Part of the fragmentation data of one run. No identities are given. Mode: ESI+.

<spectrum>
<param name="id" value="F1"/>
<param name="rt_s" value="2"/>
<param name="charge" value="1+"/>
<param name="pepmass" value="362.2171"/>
<mz>97.0647 99.1080 101.1156 111.1151 113.0156 115.0661 123.1544 125.0727 157.1106 171.1322 232.1682 295.2089 299.2078 302.2263 317.2196 327.1482 344.2364 345.1627</mz>
<intensity>160 197 41 90 145 104 58 38 155 53 48 64 39 90 60 83 229 999</intensity>
</spectrum>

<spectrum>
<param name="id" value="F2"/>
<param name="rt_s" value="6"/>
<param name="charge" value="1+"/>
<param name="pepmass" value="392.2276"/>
<mz>99.0386 101.0790 111.0296 113.1019 123.1498 127.1048 149.0262 157.0476 169.1749 171.0939 262.1763 280.2119 332.1654 346.3102 356.2663 357.1641 374.3672 375.1837</mz>
<intensity>204 82 103 338 105 110 80 216 91 116 122 97 90 63 93 324 599 999</intensity>
</spectrum>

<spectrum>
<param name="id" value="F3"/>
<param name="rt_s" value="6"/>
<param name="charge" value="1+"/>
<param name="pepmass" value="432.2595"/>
<mz>113.0905 168.9903 211.2490 275.2583 289.1950 303.2132 313.2676 321.0365 334.9881 373.2014 375.3045 382.3501 387.3240 397.2336 398.2538 405.4254 415.2242 416.2935</mz>
<intensity>74 78 54 66 56 114 114 80 82 212 95 67 100 149 150 53 847 999</intensity>
</spectrum>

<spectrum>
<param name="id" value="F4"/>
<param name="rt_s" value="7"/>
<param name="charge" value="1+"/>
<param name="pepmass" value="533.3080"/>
<mz>269.1664 342.9438 345.1974 389.2285 401.2690 403.3406 413.2633 417.2819 435.0703 445.3662 457.4311 459.2601 473.4123 475.2932 498.3392 515.3568 516.3667 524.9135</mz>
<intensity>123 167 149 110 116 344 243 113 269 246 181 142 237 160 355 999 587 602</intensity>
</spectrum>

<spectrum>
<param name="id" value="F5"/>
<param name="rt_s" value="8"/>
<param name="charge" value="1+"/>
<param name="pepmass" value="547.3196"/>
<mz>123.0678 311.3136 374.1428 405.3450 417.2903 427.3404 449.2310 458.7943 459.4114 471.4406 487.2200 489.3040 501.3953 511.3954 512.3665 515.4885 529.2475 530.4025</mz>
<intensity>87 152 117 112 500 177 176 92 149 113 183 151 91 116 257 121 999 321</intensity>
</spectrum>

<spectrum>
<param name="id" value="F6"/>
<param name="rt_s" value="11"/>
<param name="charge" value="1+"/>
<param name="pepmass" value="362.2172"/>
<mz>95.1229 97.0267 99.0503 101.1036 113.0496 115.1231 123.1353 127.0602 137.0959 141.1380 157.1634 232.2368 285.1186 288.2169 299.2095 302.2954 327.2190 345.3036</mz>
<intensity>48 151 202 92 147 118 92 42 41 69 141 95 70 38 47 50 98 999</intensity>
</spectrum>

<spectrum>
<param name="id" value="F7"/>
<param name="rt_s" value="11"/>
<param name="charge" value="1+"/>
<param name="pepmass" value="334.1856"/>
<mz>99.1211 101.0854 109.1173 113.1197 115.1161 123.0943 127.1640 149.1235 157.1402 167.1490 169.0485 171.0503 187.1637 243.1289 274.2425 299.1371 316.2554 317.1797</mz>
<intensity>129 174 106 112 163 59 78 155 167 103 248 272 62 49 52 215 364 999</intensity>
</spectrum>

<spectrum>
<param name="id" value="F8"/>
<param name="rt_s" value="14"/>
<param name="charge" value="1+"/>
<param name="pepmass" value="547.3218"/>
<mz>245.1361 311.2949 415.2506 417.2710 427.1958 449.1777 453.2951 459.2793 470.3464 471.2874 473.2862 487.3411 489.2266 503.3239 512.3040 528.5856 529.2582 530.2480</mz>
<intensity>111 128 112 575 175 196 107 197 119 140 111 322 250 141 198 133 999 689</intensity>
</spectrum>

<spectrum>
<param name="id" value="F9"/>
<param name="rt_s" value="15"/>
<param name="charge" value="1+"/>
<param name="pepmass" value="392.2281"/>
<mz>97.0771 99.1275 111.0865 113.0864 115.1173 123.1113 127.1484 141.0540 157.0876 262.1744 329.1765 332.3758 341.2719 356.2235 357.2020 373.3706 374.2648 375.2751</mz>
<intensity>207 262 112 296 141 204 123 117 240 166 146 121 138 103 428 124 598 999</intensity>
</spectrum>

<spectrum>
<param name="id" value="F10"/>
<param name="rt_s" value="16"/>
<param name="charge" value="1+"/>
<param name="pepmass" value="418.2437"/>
<mz>123.0920 271.2182 273.2557 275.2502 289.2560 299.2111 342.3586 345.1848 359.3543 361.4001 373.3430 375.4259 377.2651 383.3076 384.3390 389.2762 401.2210 402.2261</mz>
<intensity>59 47 54 64 92 69 70 49 173 84 73 50 66 123 64 52 999 452</intensity>
</spectrum>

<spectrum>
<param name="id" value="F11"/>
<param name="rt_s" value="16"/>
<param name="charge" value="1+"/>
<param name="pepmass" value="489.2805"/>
<mz>267.1785 283.2235 329.1471 359.2730 369.2340 401.2626 411.3900 412.2724 415.2864 429.2048 431.3103 443.3610 444.6913 453.3673 454.3512 471.2320 472.3453 480.8294</mz>
<intensity>101 120 104 249 183 162 101 86 152 232 116 121 94 132 167 999 629 663</intensity>
</spectrum>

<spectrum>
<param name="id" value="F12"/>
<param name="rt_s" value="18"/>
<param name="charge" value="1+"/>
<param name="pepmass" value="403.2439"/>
<mz>123.0973 181.1989 255.0851 271.2042 283.2704 305.1230 326.3529 329.2209 343.1411 345.3075 357.2406 359.1468 361.4151 367.3424 368.2795 384.6910 385.3545 386.1959</mz>
<intensity>86 75 103 96 139 136 136 129 197 161 140 90 79 113 102 89 999 639</intensity>
</spectrum>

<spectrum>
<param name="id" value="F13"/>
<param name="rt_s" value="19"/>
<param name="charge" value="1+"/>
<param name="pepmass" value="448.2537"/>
<mz>97.0427 98.9714 101.0246 109.1236 111.0938 113.0097 115.0507 123.0845 137.1347 141.1053 157.0623 169.0799 318.1868 371.1220 385.2025 413.1998 430.2663 431.2091</mz>
<intensity>178 177 109 134 104 159 180 191 101 141 150 322 545 115 98 369 282 999</intensity>
</spectrum>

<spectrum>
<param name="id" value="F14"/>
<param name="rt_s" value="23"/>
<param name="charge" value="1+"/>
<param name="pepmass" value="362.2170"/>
<mz>97.0930 101.0741 115.0835 123.1371 139.1688 141.1502 151.1685 155.1140 157.1126 159.1756 181.1344 232.1831 299.2711 302.1257 316.9575 327.1708 344.1056 345.1740</mz>
<intensity>109 86 78 99 43 44 29 37 87 29 51 52 60 38 38 99 139 999</intensity>
</spectrum>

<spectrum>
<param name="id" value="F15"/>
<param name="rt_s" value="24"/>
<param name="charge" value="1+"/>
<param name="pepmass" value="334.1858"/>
<mz>97.1018 99.1178 101.0184 111.0483 113.0113 115.1208 141.1604 149.1045 157.0446 167.0770 169.0900 171.1007 187.1155 204.0625 271.1762 299.3227 316.2304 317.1414</mz>
<intensity>331 275 482 140 294 318 151 306 300 238 450 314 172 144 166 138 599 999</intensity>
</spectrum>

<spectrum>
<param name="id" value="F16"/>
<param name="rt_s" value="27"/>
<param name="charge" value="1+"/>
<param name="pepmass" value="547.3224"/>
<mz>303.2746 311.3587 373.2769 385.0816 415.0169 417.2672 427.3244 449.1547 459.3834 471.3871 487.5534 489.4614 503.4084 511.4737 512.4117 528.4476 529.4504 530.3137</mz>
<intensity>124 133 139 120 196 605 117 289 264 165 160 185 133 141 407 152 999 586</intensity>
</spectrum>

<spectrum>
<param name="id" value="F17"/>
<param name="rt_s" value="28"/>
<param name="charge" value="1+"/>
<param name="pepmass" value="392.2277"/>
<mz>97.0815 99.0879 101.0624 111.0583 113.0122 115.1104 123.1187 127.0830 149.0514 157.0623 262.2401 329.2446 332.1999 341.2783 357.2501 373.2918 374.3362 375.2212</mz>
<intensity>285 436 171 114 271 140 190 156 125 267 179 122 134 141 333 127 677 999</intensity>
</spectrum>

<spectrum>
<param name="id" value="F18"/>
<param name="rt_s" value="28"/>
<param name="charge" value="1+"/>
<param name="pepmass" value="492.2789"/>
<mz>111.0819 113.1213 115.1041 123.1553 141.1213 153.0563 157.1133 248.2465 362.2314 415.3996 429.3146 432.2235 441.3837 446.4483 457.3607 473.5170 474.4014 475.3314</mz>
<intensity>138 165 113 178 120 149 253 97 708 121 157 498 138 129 393 247 646 999</intensity>
</spectrum>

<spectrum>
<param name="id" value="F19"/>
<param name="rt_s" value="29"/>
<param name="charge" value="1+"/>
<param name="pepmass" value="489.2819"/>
<mz>357.2413 359.3688 369.3337 391.1164 401.3051 412.3118 413.4857 426.2290 427.3273 429.2408 431.4086 443.4565 453.5500 454.4421 471.2995 472.3328 478.0818 480.7527</mz>
<intensity>141 207 180 149 215 80 84 119 94 176 150 119 129 185 999 602 131 710</intensity>
</spectrum>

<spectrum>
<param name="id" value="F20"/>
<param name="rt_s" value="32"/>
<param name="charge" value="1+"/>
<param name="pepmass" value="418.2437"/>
<mz>99.0298 113.1051 212.9442 305.1727 321.0576 331.2485 342.3046 359.2842 360.8819 363.2394 365.2345 373.2579 375.2706 377.1559 383.2787 384.1890 401.2773 402.1667</mz>
<intensity>64 67 80 58 77 68 63 310 57 82 58 202 126 61 97 175 999 377</intensity>
</spectrum>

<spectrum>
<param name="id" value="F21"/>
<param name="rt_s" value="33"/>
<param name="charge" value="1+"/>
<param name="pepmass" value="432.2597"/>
<mz>97.0459 99.0177 111.0226 113.0366 123.1425 127.0564 157.1190 169.0909 171.1248 302.1651 355.2359 357.1652 369.2757 381.2303 387.2223 397.1483 414.4267 415.2135</mz>
<intensity>40 54 43 72 64 46 37 30 57 59 68 35 40 48 31 127 125 999</intensity>
</spectrum>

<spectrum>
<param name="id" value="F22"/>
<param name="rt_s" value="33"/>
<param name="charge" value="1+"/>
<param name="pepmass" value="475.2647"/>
<mz>99.1339 111.1435 113.0136 123.0573 137.1139 157.1396 181.0015 215.0313 232.1470 346.2978 399.1108 401.2894 425.1962 441.2539 457.4528 458.3771 459.2567 475.2626</mz>
<intensity>38 48 88 98 43 97 52 51 46 147 88 40 63 217 88 197 999 91</intensity>
</spectrum>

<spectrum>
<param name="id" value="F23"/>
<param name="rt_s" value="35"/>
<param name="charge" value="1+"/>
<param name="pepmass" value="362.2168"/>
<mz>99.0395 101.1026 111.1302 113.0120 125.1156 151.1521 157.1315 171.1661 195.1482 215.1293 232.2119 271.1971 299.2423 302.2570 317.2740 327.2605 344.1891 345.2430</mz>
<intensity>172 150 68 160 24 31 109 30 25 26 79 37 44 27 44 105 234 999</intensity>
</spectrum>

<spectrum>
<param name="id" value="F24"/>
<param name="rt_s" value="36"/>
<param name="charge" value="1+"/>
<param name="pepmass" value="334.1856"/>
<mz>97.0738 99.0945 101.1295 109.1266 111.0697 113.1002 115.0021 149.0967 157.1163 167.1461 169.1049 171.1278 204.1839 274.2403 298.3026 299.1806 316.2169 317.1479</mz>
<intensity>363 145 314 199 188 206 372 171 131 170 448 342 154 147 109 241 575 999</intensity>
</spectrum>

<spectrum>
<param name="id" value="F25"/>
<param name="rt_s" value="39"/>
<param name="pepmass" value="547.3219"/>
<mz>245.2065 357.2780 362.2729 417.3000 427.3409 449.2431 459.2348 470.4476 471.3927 473.3138 485.3661 487.2936 489.3223 503.3192 511.3471 512.3873 529.2953 530.4125</mz>
<intensity>138 143 107 562 180 242 219 119 104 135 106 207 186 126 182 225 999 445</intensity>
</spectrum>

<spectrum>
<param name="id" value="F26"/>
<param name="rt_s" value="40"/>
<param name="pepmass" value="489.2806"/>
<mz>197.0531 255.2081 283.1102 357.1938 359.1228 369.1071 391.1205 401.2478 412.2054 429.2847 431.3772 444.4728 445.2281 453.4216 454.3089 471.1393 472.3097 480.9209</mz>
<intensity>82 85 84 88 226 182 123 149 99 110 119 87 85 123 192 999 862 609</intensity>
</spectrum>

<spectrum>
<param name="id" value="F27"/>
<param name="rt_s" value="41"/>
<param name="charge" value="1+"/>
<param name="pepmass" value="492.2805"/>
<mz>113.1540 115.1039 123.0507 157.1175 215.1653 248.2317 287.2289 362.2432 403.4628 415.4059 429.1472 432.3954 441.4050 445.3159 457.3002 473.3770 474.4077 475.2971</mz>
<intensity>213 152 335 432 163 182 145 828 167 165 143 384 194 153 555 301 862 999</intensity>
</spectrum>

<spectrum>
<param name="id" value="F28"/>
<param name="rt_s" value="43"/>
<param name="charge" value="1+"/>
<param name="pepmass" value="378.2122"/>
<mz>95.1205 99.0781 111.0941 113.1374 115.0863 123.1650 125.0974 137.1160 141.1199 142.1390 155.1328 157.0406 171.2144 231.0769 248.1021 343.2250 360.2705 361.2467</mz>
<intensity>225 801 251 420 765 316 142 256 620 259 233 449 163 312 589 245 999 880</intensity>
</spectrum>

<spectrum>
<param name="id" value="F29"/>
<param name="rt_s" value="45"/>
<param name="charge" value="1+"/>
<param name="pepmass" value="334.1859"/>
<mz>97.0667 101.1189 109.0799 111.1426 113.1352 115.0682 149.0851 157.1074 167.1256 169.1455 171.1806 204.1488 257.2659 270.2107 274.1621 298.1789 316.3505 317.2514</mz>
<intensity>275 317 102 122 177 316 206 227 195 414 343 122 102 101 130 108 392 999</intensity>
</spectrum>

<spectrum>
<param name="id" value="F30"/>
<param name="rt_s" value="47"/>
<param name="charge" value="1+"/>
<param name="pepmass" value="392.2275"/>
<mz>97.0589 99.1051 111.0844 113.0694 115.0800 123.1220 127.1358 149.0627 157.0716 169.1404 262.2116 280.2187 329.3617 332.2729 341.3274 357.2645 374.3241 375.1855</mz>
<intensity>254 279 113 347 112 144 122 97 268 109 100 101 125 114 105 441 589 999</intensity>
</spectrum>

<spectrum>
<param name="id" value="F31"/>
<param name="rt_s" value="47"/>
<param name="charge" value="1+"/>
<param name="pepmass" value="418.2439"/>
<mz>113.0600 123.0809 148.8325 202.0809 367.1886</mz>
<intensity>868 999 603 517 530</intensity>
</spectrum>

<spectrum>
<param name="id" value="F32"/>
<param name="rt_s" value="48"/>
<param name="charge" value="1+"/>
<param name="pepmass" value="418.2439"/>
<mz>137.0962 255.0440 275.1897 299.2115 321.0140 331.2202 342.3654 357.2610 359.2480 361.1653 363.1625 368.3062 373.3041 375.2809 383.3397 384.2423 401.2776 402.1983</mz>
<intensity>68 61 90 64 78 94 64 66 195 65 81 59 90 105 115 153 999 552</intensity>
</spectrum>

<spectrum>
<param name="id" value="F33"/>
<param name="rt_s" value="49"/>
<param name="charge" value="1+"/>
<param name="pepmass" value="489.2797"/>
<mz>169.1372 285.1418 329.0616 357.1320 359.1855 369.1881 385.1803 391.1061 401.2841 415.3513 429.2398 431.2789 433.1302 453.3382 454.2769 471.2165 472.2495 480.8028</mz>
<intensity>114 109 91 121 237 149 95 110 152 88 198 168 89 114 192 999 615 446</intensity>
</spectrum>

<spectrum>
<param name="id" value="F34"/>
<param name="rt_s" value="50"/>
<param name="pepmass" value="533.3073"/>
<mz>255.1784 329.0490 343.2022 403.2733 413.2136 435.1316 445.2721 457.4515 459.3498 473.3513 475.3641 487.3708 489.4350 497.4225 498.3939 515.2709 516.3514 524.8219</mz>
<intensity>152 188 163 364 158 155 186 126 124 340 223 159 121 123 228 999 630 767</intensity>
</spectrum>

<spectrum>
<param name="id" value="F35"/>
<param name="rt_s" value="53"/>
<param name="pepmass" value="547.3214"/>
<mz>181.0949 303.1528 373.2769 389.2440 417.2010 427.2652 449.1847 459.3864 470.2476 473.2792 487.2220 489.3215 501.3188 503.3948 511.5640 512.3206 529.2546 530.3210</mz>
<intensity>86 84 93 93 331 200 151 107 109 135 134 138 101 136 136 165 999 694</intensity>
</spectrum>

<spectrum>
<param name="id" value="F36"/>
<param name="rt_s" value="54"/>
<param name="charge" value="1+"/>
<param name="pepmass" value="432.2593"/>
<mz>99.1303 111.0514 113.0187 114.9798 123.0093 125.1350 127.0781 157.0702 167.1325 171.0688 226.9797 302.1375 355.1848 357.2570 381.2138 397.1142 413.4096 415.2431</mz>
<intensity>53 49 69 30 57 29 32 57 26 50 29 77 50 31 68 154 31 999</intensity>
</spectrum>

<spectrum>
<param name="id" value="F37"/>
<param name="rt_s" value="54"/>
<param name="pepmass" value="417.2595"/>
<mz>179.1412 227.0848 255.1789 269.2209 287.1362 297.2119 319.0795 329.3265 341.2755 357.1960 358.1755 359.2761 371.3466 372.3118 381.4202 382.2616 399.2518 400.2406</mz>
<intensity>81 76 64 64 74 117 213 206 76 121 81 144 154 105 136 112 924 999</intensity>
</spectrum>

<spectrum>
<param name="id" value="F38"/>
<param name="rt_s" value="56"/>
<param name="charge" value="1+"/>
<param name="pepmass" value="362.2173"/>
<mz>97.0846 99.0318 101.0369 111.0791 113.0916 115.0882 123.1626 137.0405 157.0745 181.0268 185.1303 232.1757 299.1410 302.2861 327.2191 343.0840 344.2521 345.1743</mz>
<intensity>116 141 97 74 151 84 124 44 156 73 44 111 42 53 183 84 230 999</intensity>
</spectrum>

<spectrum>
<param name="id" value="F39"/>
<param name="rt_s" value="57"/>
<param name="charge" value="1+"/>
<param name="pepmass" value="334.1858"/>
<mz>97.0630 99.0964 101.0423 109.0885 112.9825 115.0547 123.0897 131.1396 149.0614 157.1121 167.1322 169.0734 171.1736 187.1791 274.2521 299.2970 316.2236 317.2685</mz>
<intensity>314 220 405 173 245 300 186 122 195 347 124 194 294 143 124 157 420 999</intensity>
</spectrum>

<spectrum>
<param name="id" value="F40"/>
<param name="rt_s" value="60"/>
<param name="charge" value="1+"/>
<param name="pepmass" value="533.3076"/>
<mz>255.1344 271.0302 343.2600 401.2831 403.2406 413.2566 435.1656 456.2248 459.3665 471.4523 473.3795 475.2573 489.2578 497.5233 498.3977 515.2587 516.3407 524.7670</mz>
<intensity>120 100 189 123 450 144 288 123 118 104 263 271 156 156 324 999 913 925</intensity>
</spectrum>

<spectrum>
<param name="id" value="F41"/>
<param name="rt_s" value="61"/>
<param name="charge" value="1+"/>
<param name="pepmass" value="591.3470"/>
<mz>363.2721 403.2082 405.2653 460.6924 461.3680 471.4125 477.3193 493.0309 503.2861 514.4147 517.3289 531.2497 533.3275 555.5771 556.3983 572.5623 573.3481 574.3161</mz>
<intensity>115 285 160 128 739 159 112 409 141 125 175 273 358 184 252 264 999 442</intensity>
</spectrum>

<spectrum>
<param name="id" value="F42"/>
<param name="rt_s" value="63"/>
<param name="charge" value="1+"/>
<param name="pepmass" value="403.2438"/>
<mz>123.0580 253.2703 255.1949 271.2437 273.1819 283.2725 305.1862 326.1273 329.2156 343.2737 345.2303 357.2213 358.3719 359.2408 367.4147 368.3646 385.2941 386.3217</mz>
<intensity>78 66 94 101 123 181 117 151 154 149 69 169 98 100 139 140 999 716</intensity>
</spectrum>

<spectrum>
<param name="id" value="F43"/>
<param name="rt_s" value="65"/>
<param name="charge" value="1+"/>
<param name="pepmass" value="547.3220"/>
<mz>257.2121 311.2725 345.3048 357.2021 417.2714 427.1927 449.2144 459.2858 471.4029 473.3543 487.3384 489.3581 501.4450 503.4824 511.4514 512.3563 529.1786 530.3500</mz>
<intensity>86 84 79 81 597 319 215 200 132 95 180 187 90 152 96 311 999 561</intensity>
</spectrum>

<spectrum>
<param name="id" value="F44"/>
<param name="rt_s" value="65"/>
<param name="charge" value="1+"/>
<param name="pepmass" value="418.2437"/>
<mz>123.0945 157.1145 263.3172 265.0795 275.1332 277.2541 289.2164 331.2380 359.2231 361.2293 363.2172 373.3376 375.3143 383.3596 384.2919 391.2862 401.3028 402.2309</mz>
<intensity>56 51 52 61 58 65 90 116 167 131 77 131 52 185 118 61 999 501</intensity>
</spectrum>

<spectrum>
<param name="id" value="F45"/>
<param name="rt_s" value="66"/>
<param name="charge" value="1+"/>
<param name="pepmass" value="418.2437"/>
<mz>97.0668 99.0576 113.0860 123.0932 139.0958 153.1288 157.0559 167.1635 169.1676 288.2567 341.3245 343.2545 355.2903 358.2241 373.3114 383.1612 400.3951 401.2352</mz>
<intensity>96 166 73 81 50 59 101 54 76 51 155 44 82 92 58 355 211 999</intensity>
</spectrum>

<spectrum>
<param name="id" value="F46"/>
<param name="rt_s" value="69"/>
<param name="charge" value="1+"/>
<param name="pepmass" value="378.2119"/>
<mz>101.1384 111.0235 113.0000 115.1431 137.1663 139.1210 141.1157 151.1643 154.9830 157.1577 159.2066 171.0728 248.1915 315.2064 343.3033 359.3541 360.2311 361.3001</mz>
<intensity>304 330 303 617 187 130 235 206 300 549 109 205 338 115 150 105 898 999</intensity>
</spectrum>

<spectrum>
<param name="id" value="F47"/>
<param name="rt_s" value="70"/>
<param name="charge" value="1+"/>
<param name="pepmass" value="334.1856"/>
<mz>97.0827 99.0865 101.0755 109.0998 113.0650 115.0255 123.0845 131.1169 141.1793 148.8979 157.0801 167.1488 169.0522 171.0803 271.1463 299.2296 316.2231 317.1939</mz>
<intensity>275 155 246 107 159 308 104 100 103 141 185 174 214 242 87 167 423 999</intensity>
</spectrum>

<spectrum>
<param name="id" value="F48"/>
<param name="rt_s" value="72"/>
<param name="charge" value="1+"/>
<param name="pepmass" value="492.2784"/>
<mz>111.0463 113.1175 115.0917 123.1333 124.9682 131.0758 157.1259 169.1402 362.2630 418.3610 425.3598 429.3138 432.2209 445.5034 457.3024 473.2792 474.3308 475.2191</mz>
<intensity>128 283 188 325 154 113 187 103 670 137 137 98 489 99 415 255 679 999</intensity>
</spectrum>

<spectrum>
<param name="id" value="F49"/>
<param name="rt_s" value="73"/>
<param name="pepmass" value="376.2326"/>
<mz>99.0941 109.1271 111.1035 113.1454 115.0903 123.1281 125.1357 127.1610 139.1306 141.1318 157.0678 169.0778 299.2675 301.1497 331.2937 341.1875 358.4203 359.2465</mz>
<intensity>366 49 104 97 112 45 66 54 52 75 534 127 100 66 50 476 333 999</intensity>
</spectrum>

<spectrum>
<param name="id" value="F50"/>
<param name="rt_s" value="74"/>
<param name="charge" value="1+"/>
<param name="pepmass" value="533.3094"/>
<mz>329.1114 343.2319 347.3496 360.3015 403.2477 413.2850 435.2132 445.2936 457.2496 459.2675 473.3529 475.1863 487.3084 498.2499 515.3107 516.3186 522.0966 524.9448</mz>
<intensity>153 181 121 131 411 215 241 122 160 195 309 260 134 288 999 600 119 631</intensity>
</spectrum>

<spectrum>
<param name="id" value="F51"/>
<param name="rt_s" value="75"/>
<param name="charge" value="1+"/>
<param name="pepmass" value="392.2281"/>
<mz>97.0998 99.1316 113.1354 115.0557 123.1538 125.1389 149.1347 157.1125 171.2001 262.2463 329.3287 332.3529 341.3152 356.2593 357.2501 373.3310 374.2908 375.2128</mz>
<intensity>303 257 387 287 216 139 96 350 107 134 145 111 113 166 528 154 826 999</intensity>
</spectrum>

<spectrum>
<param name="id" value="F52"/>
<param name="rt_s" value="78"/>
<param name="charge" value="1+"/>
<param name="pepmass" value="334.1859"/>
<mz>97.1020 99.1150 101.1053 109.1091 111.1473 113.0778 115.0732 149.0875 157.1529 167.0814 169.1870 171.1772 220.1931 257.1371 274.2440 299.1964 316.1785 317.2265</mz>
<intensity>329 100 263 126 116 210 238 241 218 132 259 313 122 122 130 106 734 999</intensity>
</spectrum>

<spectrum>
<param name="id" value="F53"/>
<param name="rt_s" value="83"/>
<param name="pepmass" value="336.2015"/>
<mz>99.1153 101.0914 115.0903 123.1633 124.1529 164.1488 182.1724 204.0957 208.1662 218.1535 222.2439 248.2499 269.2621 272.1171 276.1894 301.2123 318.2111 319.2353</mz>
<intensity>150 156 131 136 61 56 64 102 56 82 126 54 53 52 115 141 999 489</intensity>
</spectrum>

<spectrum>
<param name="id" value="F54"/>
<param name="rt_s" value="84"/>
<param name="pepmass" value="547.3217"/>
<mz>331.1621 343.2710 359.1524 417.3123 427.2115 449.1336 459.2697 470.1584 471.2750 485.3905 487.3310 489.2630 501.3146 503.3495 511.3721 512.2845 529.2223 530.2356</mz>
<intensity>87 132 91 426 153 241 210 132 99 106 182 221 102 110 118 375 999 545</intensity>
</spectrum>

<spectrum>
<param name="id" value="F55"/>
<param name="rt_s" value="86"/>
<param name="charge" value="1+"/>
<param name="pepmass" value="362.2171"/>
<mz>95.0704 97.0642 99.1123 101.0492 111.1404 113.1409 115.1463 121.0988 123.1176 157.0915 215.2181 232.1616 295.2581 299.1888 302.3549 327.2269 344.3939 345.2352</mz>
<intensity>48 172 177 67 92 200 82 37 76 141 54 45 68 61 47 111 250 999</intensity>
</spectrum>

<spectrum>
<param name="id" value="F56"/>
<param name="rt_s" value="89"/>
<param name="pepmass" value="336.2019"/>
<mz>99.1289 113.0508 115.0775 123.0785 131.0946 157.1329 159.1544 179.1606 204.1518 222.1727 276.1653 278.3000 285.2160 290.3095 294.1919 301.2058 318.2730 319.2274</mz>
<intensity>176 82 117 133 106 60 72 63 86 253 96 134 67 111 72 59 999 356</intensity>
</spectrum>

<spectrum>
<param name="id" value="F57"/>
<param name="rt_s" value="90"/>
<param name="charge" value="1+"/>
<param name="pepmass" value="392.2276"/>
<mz>97.0590 99.1098 113.0962 115.1147 149.0211 153.0498 157.0854 169.2079 280.2338 329.2917 332.2958 334.1944 341.2299 346.3741 357.1841 373.3625 374.3366 375.2773</mz>
<intensity>173 297 201 186 92 93 231 130 93 154 108 96 135 91 486 100 902 999</intensity>
</spectrum>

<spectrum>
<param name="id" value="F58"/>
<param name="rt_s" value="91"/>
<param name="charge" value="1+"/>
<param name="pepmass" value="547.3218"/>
<mz>303.2050 343.2488 357.3714 375.2923 417.2697 427.2111 433.3284 447.3038 449.1971 459.3642 470.3308 487.3021 489.2085 503.3341 511.5316 512.3113 529.2507 530.3156</mz>
<intensity>89 102 111 116 452 123 88 99 251 98 93 259 152 82 99 195 999 473</intensity>
</spectrum>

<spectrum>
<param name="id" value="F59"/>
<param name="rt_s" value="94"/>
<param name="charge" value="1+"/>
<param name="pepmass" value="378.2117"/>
<mz>85.1076 101.1110 111.0795 113.0236 115.1311 123.0857 125.1237 141.1318 142.1213 157.1730 171.1660 231.1956 248.3080 318.2142 343.2993 359.3395 360.2080 361.2083</mz>
<intensity>165 293 392 502 835 481 165 540 150 525 215 172 463 206 192 259 999 872</intensity>
</spectrum>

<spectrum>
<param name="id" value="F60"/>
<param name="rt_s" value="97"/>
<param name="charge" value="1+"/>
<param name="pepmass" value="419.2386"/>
<mz>123.0583 157.1054 227.0965 231.0381 271.2801 289.1097 299.1769 320.8019 331.2528 357.3552 359.2863 361.1001 373.3303 375.2025 383.4204 384.3095 401.2772 402.1769</mz>
<intensity>72 79 62 65 67 98 69 71 63 72 189 127 61 67 135 168 999 452</intensity>
</spectrum>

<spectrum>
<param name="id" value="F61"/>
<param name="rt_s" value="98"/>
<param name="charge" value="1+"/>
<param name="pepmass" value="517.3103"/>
<mz>255.2417 300.2258 313.1760 327.2146 329.1606 387.1452 397.2091 417.3292 419.3011 429.3430 441.3747 443.2447 457.3036 459.3320 481.4012 482.3650 499.3064 500.3303</mz>
<intensity>180 118 162 169 155 405 175 116 162 154 173 147 226 153 121 296 999 674</intensity>
</spectrum>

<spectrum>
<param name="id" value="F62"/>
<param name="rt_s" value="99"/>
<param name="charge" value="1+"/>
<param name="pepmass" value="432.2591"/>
<mz>99.0834 109.1154 111.1156 113.0681 123.1373 125.0900 157.0553 167.0571 171.0776 226.9085 302.2040 355.1265 369.1580 381.3260 387.2723 397.1833 415.2234 415.8668</mz>
<intensity>56 35 32 71 59 35 45 29 43 32 59 42 39 44 31 159 999 29</intensity>
</spectrum>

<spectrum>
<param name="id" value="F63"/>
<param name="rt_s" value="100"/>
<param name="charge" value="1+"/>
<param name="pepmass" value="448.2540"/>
<mz>97.1351 99.0353 109.0555 113.1192 115.0825 123.0745 141.0994 157.0748 169.0680 187.2176 204.1284 318.2247 371.2308 381.3756 397.3536 413.2405 430.4124 431.2678</mz>
<intensity>158 162 111 156 218 157 145 195 257 93 120 435 129 84 87 291 339 999</intensity>
</spectrum>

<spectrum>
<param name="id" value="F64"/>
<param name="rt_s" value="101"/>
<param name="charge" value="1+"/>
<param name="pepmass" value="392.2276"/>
<mz>97.0824 99.0981 101.0660 111.1319 113.0548 115.1508 123.1330 127.1137 157.1403 262.0776 280.1122 329.2105 332.2689 341.2913 357.2275 373.3374 374.2429 375.1762</mz>
<intensity>141 293 128 132 239 179 100 141 258 140 106 115 91 86 398 99 666 999</intensity>
</spectrum>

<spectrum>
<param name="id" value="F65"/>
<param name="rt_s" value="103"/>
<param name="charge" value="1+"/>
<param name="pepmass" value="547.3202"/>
<mz>269.0474 311.3198 327.0280 345.3080 357.2218 417.1978 427.2079 449.1667 459.2414 485.5894 487.3760 489.3065 501.3190 511.3857 512.3269 529.2540 530.3568 538.8476</mz>
<intensity>119 200 121 122 145 708 190 269 217 124 236 185 102 128 293 999 645 102</intensity>
</spectrum>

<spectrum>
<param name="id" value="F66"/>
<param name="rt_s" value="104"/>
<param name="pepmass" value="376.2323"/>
<mz>97.1361 99.0780 101.1031 111.0874 113.1013 115.0984 123.1124 125.0563 141.1566 157.1004 169.0631 171.1903 195.1265 271.1978 299.1952 340.2207 341.2096 359.2425</mz>
<intensity>96 416 49 99 140 54 53 64 50 552 74 48 47 44 67 57 296 999</intensity>
</spectrum>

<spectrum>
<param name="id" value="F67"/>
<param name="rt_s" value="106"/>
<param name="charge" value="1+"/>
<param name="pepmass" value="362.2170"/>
<mz>97.0638 99.0832 101.1055 111.1387 113.0816 123.1644 137.1731 139.1366 141.1790 157.0980 181.2128 215.1598 232.1754 317.3704 327.0654 343.3546 344.3541 345.2153</mz>
<intensity>157 247 87 99 143 138 46 39 47 210 36 63 35 32 184 38 241 999</intensity>
</spectrum>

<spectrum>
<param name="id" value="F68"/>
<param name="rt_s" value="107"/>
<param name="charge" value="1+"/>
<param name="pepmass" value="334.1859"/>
<mz>97.0954 99.0900 101.0866 109.1245 115.1392 121.0779 123.1583 125.0907 148.9836 153.0685 157.1664 167.1587 169.1544 171.1217 271.2742 299.2025 316.3439 317.2574</mz>
<intensity>364 263 279 139 140 83 147 80 153 84 210 204 434 399 108 176 700 999</intensity>
</spectrum>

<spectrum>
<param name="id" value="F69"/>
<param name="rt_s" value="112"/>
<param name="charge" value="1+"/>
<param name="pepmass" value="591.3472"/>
<mz>285.1142 347.2558 400.9727 405.0970 461.1820 471.3970 477.4440 493.2352 503.3986 517.2619 531.4088 533.4016 555.5215 556.4133 572.7457 573.5066 574.3922 582.7618</mz>
<intensity>208 235 175 224 999 177 196 432 390 178 498 432 172 317 248 987 495 181</intensity>
</spectrum>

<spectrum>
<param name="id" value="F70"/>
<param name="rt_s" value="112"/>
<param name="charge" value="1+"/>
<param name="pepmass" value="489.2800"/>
<mz>197.0964 283.0433 297.1203 343.2922 359.1913 369.1979 391.2195 401.1639 415.2545 425.3814 429.3295 430.9751 443.3503 454.3658 461.3574 471.3163 472.3533 480.8093</mz>
<intensity>105 97 82 81 300 167 183 168 143 110 211 95 149 259 79 999 540 517</intensity>
</spectrum>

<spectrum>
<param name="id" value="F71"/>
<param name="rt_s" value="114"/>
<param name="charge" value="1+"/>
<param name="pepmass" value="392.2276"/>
<mz>99.1216 101.1128 109.0573 111.0488 113.0802 115.0841 123.0202 127.1032 149.1821 153.0712 157.1079 262.1664 329.1830 332.2143 341.2075 357.2617 374.2421 375.1736</mz>
<intensity>298 91 93 175 265 177 86 142 87 112 251 112 107 187 139 276 769 999</intensity>
</spectrum>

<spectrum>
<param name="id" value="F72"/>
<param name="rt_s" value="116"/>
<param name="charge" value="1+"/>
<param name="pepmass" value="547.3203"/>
<mz>123.0981 311.3440 355.1931 417.2806 419.3309 427.2246 429.0217 449.1557 459.3473 471.3569 487.2659 489.2765 503.2999 511.4027 512.2715 528.6822 529.3236 530.3332</mz>
<intensity>128 126 117 750 127 218 123 211 249 173 425 205 168 153 478 368 999 937</intensity>
</spectrum>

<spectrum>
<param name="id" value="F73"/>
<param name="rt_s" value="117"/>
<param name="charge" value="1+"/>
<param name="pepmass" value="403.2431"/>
<mz>123.1138 213.2160 255.1458 271.0906 273.2501 283.2182 305.0620 326.3001 329.2745 343.1305 345.1581 347.3362 357.3598 359.2571 368.3108 384.4510 385.2617 386.2994</mz>
<intensity>111 73 131 110 78 95 145 81 121 222 109 88 132 78 125 148 999 813</intensity>
</spectrum>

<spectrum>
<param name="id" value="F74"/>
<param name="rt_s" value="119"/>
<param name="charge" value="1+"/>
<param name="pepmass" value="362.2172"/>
<mz>97.0847 99.0799 101.0807 111.1208 113.0449 115.1272 123.0764 139.1661 157.1024 181.1704 215.2420 232.1775 295.2147 299.3339 317.2649 327.1891 344.3758 345.2647</mz>
<intensity>205 208 145 68 155 102 107 54 141 70 104 101 94 89 48 94 235 999</intensity>
</spectrum>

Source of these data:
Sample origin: Homo sapiens
MS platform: LTQ Orbitrap Velos
Sample: material: hepatocarcinoma cell line cells; time: 8 h; method: lipidomics LC-MS/MS positive mode, LTQ Orbitrap Velos; treatment: mock infection (no virus); extract: chloroform/methanol lipid phase (MPLEx)
Title: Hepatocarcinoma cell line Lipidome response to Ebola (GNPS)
